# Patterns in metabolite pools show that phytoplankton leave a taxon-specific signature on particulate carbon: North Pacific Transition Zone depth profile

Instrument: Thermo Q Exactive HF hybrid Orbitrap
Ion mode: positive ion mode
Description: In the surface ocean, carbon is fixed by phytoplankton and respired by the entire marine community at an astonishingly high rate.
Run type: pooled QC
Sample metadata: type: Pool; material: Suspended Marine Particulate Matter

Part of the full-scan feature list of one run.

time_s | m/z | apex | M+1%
3 | 371.101 | 3.7e6 | 30
3 | 101.096 | 3.3e6 | 6
3 | 73.065 | 3.1e6 | -
3 | 223.064 | 2.6e6 | -
3 | 91.055 | 2.5e6 | 9
3 | 61.029 | 2.2e6 | -
3 | 99.081 | 1.9e6 | 6
3 | 87.045 | 1.5e6 | 5
3 | 107.050 | 1.3e6 | 8
3 | 101.060 | 1.3e6 | 6
3 | 75.045 | 1.2e6 | 3
3 | 71.050 | 1.0e6 | -
3 | 139.112 | 8.7e5 | 10
3 | 99.045 | 8.6e5 | -
3 | 121.065 | 8.2e5 | -
3 | 89.060 | 7.9e5 | -
3 | 115.076 | 7.8e5 | 5
3 | 107.086 | 7.7e5 | 10
3 | 297.082 | 7.6e5 | -
3 | 97.065 | 7.5e5 | -
3 | 113.060 | 7.5e5 | -
3 | 95.086 | 7.4e5 | -
3 | 87.081 | 7.0e5 | -
3 | 81.070 | 6.9e5 | 9
3 | 109.102 | 6.6e5 | 8
3 | 115.112 | 6.6e5 | -
3 | 141.000 | 6.5e5 | -
3 | 83.086 | 6.5e5 | -
3 | 97.029 | 6.4e5 | -
3 | 117.091 | 6.3e5 | -
3 | 123.044 | 5.8e5 | -
3 | 151.112 | 5.7e5 | 10
3 | 85.065 | 5.7e5 | -
3 | 169.122 | 5.4e5 | 11
3 | 69.071 | 4.9e5 | -
3 | 135.081 | 4.9e5 | 8
3 | 93.070 | 4.8e5 | -
3 | 85.029 | 4.3e5 | -
3 | 127.076 | 4.0e5 | 10
3 | 135.117 | 3.9e5 | -
3 | 121.101 | 3.9e5 | 9
3 | 103.039 | 3.8e5 | -
3 | 123.117 | 3.8e5 | 11
3 | 111.081 | 3.7e5 | -
3 | 113.096 | 3.6e5 | -
3 | 103.076 | 3.5e5 | -
3 | 129.091 | 3.5e5 | -
3 | 137.133 | 3.4e5 | -
3 | 224.062 | 3.4e5 | -
4 | 95.050 | 1.1e6 | 6
4 | 149.023 | 3.4e5 | -
5 | 124.087 | 2.5e7 | -
5 | 214.090 | 2.4e7 | 10
5 | 102.092 | 9.5e6 | -
5 | 98.072 | 8.9e6 | -
5 | 85.077 | 7.4e6 | -
5 | 74.061 | 2.6e6 | 2
5 | 231.116 | 1.8e6 | 10
5 | 158.027 | 1.6e6 | -
5 | 75.056 | 1.4e6 | -
5 | 100.076 | 1.4e6 | -
5 | 113.071 | 1.4e6 | 8
5 | 60.045 | 9.9e5 | -
5 | 87.056 | 8.6e5 | -
5 | 70.066 | 7.7e5 | -
5 | 115.051 | 6.8e5 | 12
5 | 86.061 | 5.5e5 | -
5 | 122.072 | 4.2e5 | -
5 | 72.045 | 3.7e5 | -
5 | 116.071 | 3.4e5 | -
5 | 136.022 | 3.3e5 | -
6 | 84.081 | 2.6e7 | 6
6 | 84.056 | 1.1e7 | -
6 | 179.093 | 1.1e7 | -
6 | 85.040 | 4.6e6 | -
6 | 126.066 | 3.3e6 | -
6 | 99.056 | 2.8e6 | -
6 | 80.050 | 1.8e6 | -
6 | 112.051 | 1.5e6 | -
6 | 118.065 | 1.2e6 | 8
6 | 81.045 | 9.9e5 | -
6 | 71.061 | 9.8e5 | -
6 | 82.066 | 9.4e5 | -
6 | 68.050 | 8.2e5 | -
6 | 96.056 | 5.5e5 | -
7 | 74.097 | 3.8e7 | -
7 | 111.092 | 4.6e6 | -
7 | 88.076 | 4.4e6 | 5
7 | 97.077 | 2.4e6 | -
7 | 72.081 | 1.4e6 | -
7 | 116.107 | 1.1e6 | -
7 | 98.097 | 5.4e5 | -
7 | 162.907 | 4.9e5 | -
8 | 428.276 | 1.2e6 | 23
8 | 257.153 | 9.7e5 | -
8 | 168.069 | 9.4e5 | -
8 | 284.197 | 5.4e5 | 14
8 | 149.014 | 4.4e5 | -
8 | 62.982 | 4.3e5 | -
9 | 296.046 | 9.8e6 | 4
